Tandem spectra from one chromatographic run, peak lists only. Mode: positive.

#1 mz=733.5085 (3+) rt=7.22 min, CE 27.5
184.0740 264
255.8669 73
309.2802 999
310.2836 132
351.2049 85
408.5699 86
558.3197 93
690.6768 96
1192.3049 102
1225.1061 103
1274.7622 106
1409.3727 106

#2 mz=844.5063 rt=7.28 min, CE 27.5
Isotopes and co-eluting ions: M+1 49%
65.9391 61
67.0545 34
71.9529 34
86.0967 352
91.9505 157
124.0789 35
146.9823 631
184.0742 255
285.2449 79
489.2418 58
538.3795 50
545.5471 46
571.4692 106
588.1484 42
593.4557 999
624.3882 44
717.4523 225
776.5174 188

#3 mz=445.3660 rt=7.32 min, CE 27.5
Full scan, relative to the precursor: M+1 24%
52.9593 612
73.0857 707
91.9510 998
139.0760 999
184.8492 790
221.1693 746
222.8435 804
387.1844 814

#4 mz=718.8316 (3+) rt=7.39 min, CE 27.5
166.6587 114
171.5157 116
178.4660 121
197.5579 122
243.1752 147
273.2818 172
307.1751 138
309.2802 999
310.2842 200
391.0787 173
598.2217 180

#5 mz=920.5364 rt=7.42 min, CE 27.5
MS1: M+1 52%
86.0967 229
91.9520 42
146.9822 408
489.2403 30
647.5081 61
669.4876 999
793.4802 193
852.5554 105

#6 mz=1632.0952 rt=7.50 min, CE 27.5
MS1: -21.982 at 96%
125.5579 70
146.9815 335
150.9830 71
151.1129 78
174.7675 88
192.0775 92
194.7850 97
238.7996 95
246.7614 86
258.7202 102
288.0518 108
619.4698 643
620.4788 226
669.4908 999
670.4938 466
743.4677 228
793.4865 179
1080.1007 172

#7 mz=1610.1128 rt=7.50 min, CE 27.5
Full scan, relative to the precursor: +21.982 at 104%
129.2003 30
184.0739 999
185.0768 43
207.1268 31
301.5231 38
361.4498 38
377.1645 37
377.2125 38
407.6418 42
496.4242 46
619.4694 48
938.6707 50
1102.1962 46

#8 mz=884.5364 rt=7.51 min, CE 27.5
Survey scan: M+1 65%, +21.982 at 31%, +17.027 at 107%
61.8858 152
89.0599 250
91.9516 999
127.9797 183
146.9824 525
166.8824 212
515.7831 217
619.4695 878
782.2791 243
802.5413 212

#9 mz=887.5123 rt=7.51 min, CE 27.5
78.8809 109
86.0964 246
91.9536 491
146.9823 470
157.9057 140
185.8382 133
273.6949 131
280.8403 129
407.4561 144
558.6298 151
619.4745 999
625.4015 132
743.4609 253
802.5417 186

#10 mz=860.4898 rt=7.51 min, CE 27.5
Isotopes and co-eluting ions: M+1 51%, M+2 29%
86.0965 356
91.9506 590
131.0211 130
146.9828 360
459.9907 131
472.0117 144
565.9691 152
619.4705 999
743.4600 164
802.5367 221

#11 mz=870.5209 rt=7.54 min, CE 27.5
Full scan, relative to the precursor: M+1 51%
86.0966 240
91.9480 28
91.9535 54
146.9822 450
184.0741 22
309.2813 28
311.2588 50
489.2386 28
597.4882 87
619.3657 27
619.4715 999
743.3448 20
743.4650 288
802.5385 148

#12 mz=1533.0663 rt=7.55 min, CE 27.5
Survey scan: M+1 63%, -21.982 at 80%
146.9820 989
184.0744 453
388.6552 339
569.4561 643
619.4711 999
620.4724 581
693.4427 376
815.4650 395
989.7252 422

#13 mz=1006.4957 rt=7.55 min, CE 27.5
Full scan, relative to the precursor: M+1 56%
86.0968 331
91.9492 452
91.9552 403
164.9782 220
243.8176 224
328.3351 192
619.4745 999
743.4612 469
884.6498 254
1003.6479 234

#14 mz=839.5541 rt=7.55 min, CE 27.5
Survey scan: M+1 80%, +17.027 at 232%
91.0781 187
91.9497 441
114.8666 209
146.0729 242
147.9262 189
154.9598 176
155.0165 179
184.0741 999
195.8156 190
225.0259 203
283.7650 221
289.7526 201
313.1024 216
516.9377 239
779.6804 267

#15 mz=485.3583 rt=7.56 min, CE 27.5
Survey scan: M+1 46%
91.9474 291
91.9537 999
155.0968 216
176.2027 237
219.0632 236
340.0790 236
485.3602 756

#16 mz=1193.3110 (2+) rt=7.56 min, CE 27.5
308.8673 478
349.0916 526
373.2352 447
569.4625 543
595.4710 682
603.2886 591
619.4752 999
620.4774 901
669.4943 914
1809.6635 654
2291.5308 750

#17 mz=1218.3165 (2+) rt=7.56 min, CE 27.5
173.9451 371
241.8708 431
244.5844 392
247.7816 471
253.4953 420
467.0894 477
619.4723 999
743.4729 637
1161.7140 679
1819.6976 899
1890.5062 805
2030.2643 693
2061.5669 753
2263.8950 725

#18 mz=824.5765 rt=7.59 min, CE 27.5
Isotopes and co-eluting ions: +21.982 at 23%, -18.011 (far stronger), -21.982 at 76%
58.0638 32
70.9810 34
86.0968 45
91.9487 96
91.9545 74
117.8727 42
140.0043 43
184.0489 47
184.0739 999
213.8275 45
275.0906 44
518.8523 43
641.5157 90
641.8522 59

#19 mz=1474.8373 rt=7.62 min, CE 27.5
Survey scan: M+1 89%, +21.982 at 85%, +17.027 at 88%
126.0553 207
144.0657 160
146.9819 215
184.0733 172
186.0768 488
204.0876 999
264.2700 865
290.0886 155
457.0570 139
645.4857 182
773.0355 147
1423.3842 155

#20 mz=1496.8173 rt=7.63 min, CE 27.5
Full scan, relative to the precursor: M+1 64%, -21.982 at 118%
146.9820 74
180.9122 50
184.0740 999
185.0776 55
246.0535 47
478.7058 58
778.5038 62
1189.7375 575

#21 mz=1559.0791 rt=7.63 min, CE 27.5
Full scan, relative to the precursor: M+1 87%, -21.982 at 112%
146.9823 999
184.0737 376
573.4916 191
595.4703 906
596.4777 219
619.4706 640
620.4762 394
645.4860 417
646.4935 329
693.4567 143
701.8981 140
719.4634 235
743.4630 257
744.4702 196
778.5402 260
802.5403 194
828.5568 162
1029.2148 138

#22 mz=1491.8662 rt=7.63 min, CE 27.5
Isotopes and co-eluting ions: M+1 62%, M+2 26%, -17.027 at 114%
126.0550 309
138.0549 378
146.9823 335
184.0746 245
186.0769 383
204.0876 999
240.2699 232
264.2690 814
528.4772 348
645.4847 397
652.4727 444
688.3888 277

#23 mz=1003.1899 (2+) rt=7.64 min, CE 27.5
160.2463 63
168.4795 55
190.2051 56
309.2794 999
310.2835 176
1515.2743 106
1961.0979 116

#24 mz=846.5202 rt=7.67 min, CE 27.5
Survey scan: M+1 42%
82.1132 23
86.0967 413
91.0881 21
91.9489 117
91.9554 77
95.0861 24
123.0455 25
146.9823 999
162.9563 70
465.2385 50
541.3243 27
573.4889 272
576.1395 31
595.4717 982
719.4654 427
778.5360 244

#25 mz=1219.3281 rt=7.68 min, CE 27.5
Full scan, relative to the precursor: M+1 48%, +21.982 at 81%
86.0968 655
91.9483 281
91.9543 355
112.1487 130
146.9828 999
337.1736 165
425.4575 164
438.3538 164
486.3877 157
595.4684 197
619.4666 343
620.4791 181
645.4894 992
646.4857 594
717.4681 192
769.4734 275

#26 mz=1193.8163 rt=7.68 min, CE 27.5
86.0968 378
91.9508 785
146.9824 999
165.1425 112
197.2085 127
197.8903 122
333.1161 145
425.1173 153
454.4443 133
595.4634 170
619.4668 263
645.4897 765
646.4940 162
694.9982 144
769.4732 276

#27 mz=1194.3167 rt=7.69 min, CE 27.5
86.0968 466
91.9492 905
129.8600 137
133.1699 141
146.9824 999
538.3181 154
595.4727 258
619.4736 250
620.4717 283
645.4813 419
646.4912 202
743.4570 143
841.8069 167
958.7926 148
1053.2540 164

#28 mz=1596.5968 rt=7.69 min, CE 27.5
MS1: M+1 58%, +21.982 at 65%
146.9720 102
146.9821 670
154.5905 96
184.0740 690
569.4585 195
595.4745 288
645.4857 999
646.4896 291
743.4643 205
769.4867 227
817.8126 188
828.5676 211

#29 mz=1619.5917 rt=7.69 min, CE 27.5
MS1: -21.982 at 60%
146.9823 494
184.0738 122
309.5296 105
319.8742 107
326.5518 112
406.5957 126
500.8218 125
595.4742 537
596.4780 277
645.4874 999
646.4908 436
719.4665 400
769.4792 211
770.4867 199
778.5421 284
828.5562 241
829.5620 234
1440.3993 172

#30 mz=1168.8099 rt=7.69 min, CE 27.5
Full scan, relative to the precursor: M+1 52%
86.0968 611
91.9516 671
116.9883 391
124.9020 363
146.9829 999
281.7225 308
309.0913 340
482.1361 355
595.4697 529

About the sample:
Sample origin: Mus musculus
Mass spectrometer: Thermo Q Exactive Orbitrap
Study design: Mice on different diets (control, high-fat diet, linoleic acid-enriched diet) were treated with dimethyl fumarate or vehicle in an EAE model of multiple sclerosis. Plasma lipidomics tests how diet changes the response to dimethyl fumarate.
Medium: high-fat diet
Treatment: vehicle
Material: blood plasma
Sample: diet: HFD; sample source: Plasma
Dataset: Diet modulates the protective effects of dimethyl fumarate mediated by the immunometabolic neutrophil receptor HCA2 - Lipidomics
